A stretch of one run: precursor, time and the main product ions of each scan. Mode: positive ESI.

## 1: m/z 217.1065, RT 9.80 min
- Mid, 4-15%: 133.924 174.932 175.072 176.947 198.134
- High, 15-50%: 176.051
- Top, above 50% of base peak: 217.107

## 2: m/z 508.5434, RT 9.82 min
- Low, below 4%: 279.102 297.061
- Mid, 4-15%: 181.125 195.072 213.041 232.124 257.264 266.179 282.293 283.178 284.291 417.334 441.356 460.062 465.348
- Top, above 50% of base peak: 508.546

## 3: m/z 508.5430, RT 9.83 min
- Mid, 4-15%: 109.097 137.130 170.051 221.218 226.216 243.197 266.010 283.234 284.285 327.300 352.355 374.136 449.177 452.404 466.490 506.541
- High, 15-50%: 256.263
- Top, above 50% of base peak: 508.543

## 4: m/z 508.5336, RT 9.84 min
- High, 15-50%: 85.099 95.088 139.143 183.216 201.084 226.217 243.284 255.127 273.208 384.285 401.161 431.091 478.880 489.033
- Top, above 50% of base peak: 198.107 256.265 282.274 284.292

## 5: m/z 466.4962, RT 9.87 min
- Mid, 4-15%: 98.984 174.020 230.086 242.282 243.249 245.110 365.168 379.242 464.328 464.971
- High, 15-50%: 242.252
- Top, above 50% of base peak: 466.496

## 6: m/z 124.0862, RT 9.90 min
- Low, below 4%: 83.062
- Top, above 50% of base peak: 124.086

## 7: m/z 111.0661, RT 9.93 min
- Low, below 4%: 110.040 111.470
- Top, above 50% of base peak: 110.070 111.089

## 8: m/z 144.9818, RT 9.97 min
- Mid, 4-15%: 92.952 102.959 103.955 115.938 116.946 117.980 118.968 119.972 127.970 135.974
- High, 15-50%: 84.957 114.956 115.967 132.962 133.972 134.964
- Top, above 50% of base peak: 121.966 144.979

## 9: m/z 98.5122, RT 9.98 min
- High, 15-50%: 90.946 97.007
- Top, above 50% of base peak: 87.002

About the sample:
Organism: Staphylococcus epidermidis
Instrument: maXis
Preparation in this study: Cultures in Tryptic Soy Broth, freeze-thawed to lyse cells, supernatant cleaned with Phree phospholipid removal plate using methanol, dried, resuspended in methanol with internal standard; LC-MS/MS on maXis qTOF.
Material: bacterial culture supernatant extract
Setting: healthy human skin isolate
Extract: methanol
Medium: Tryptic Soy Broth
Project: Staphylococcus healthy skin isolates
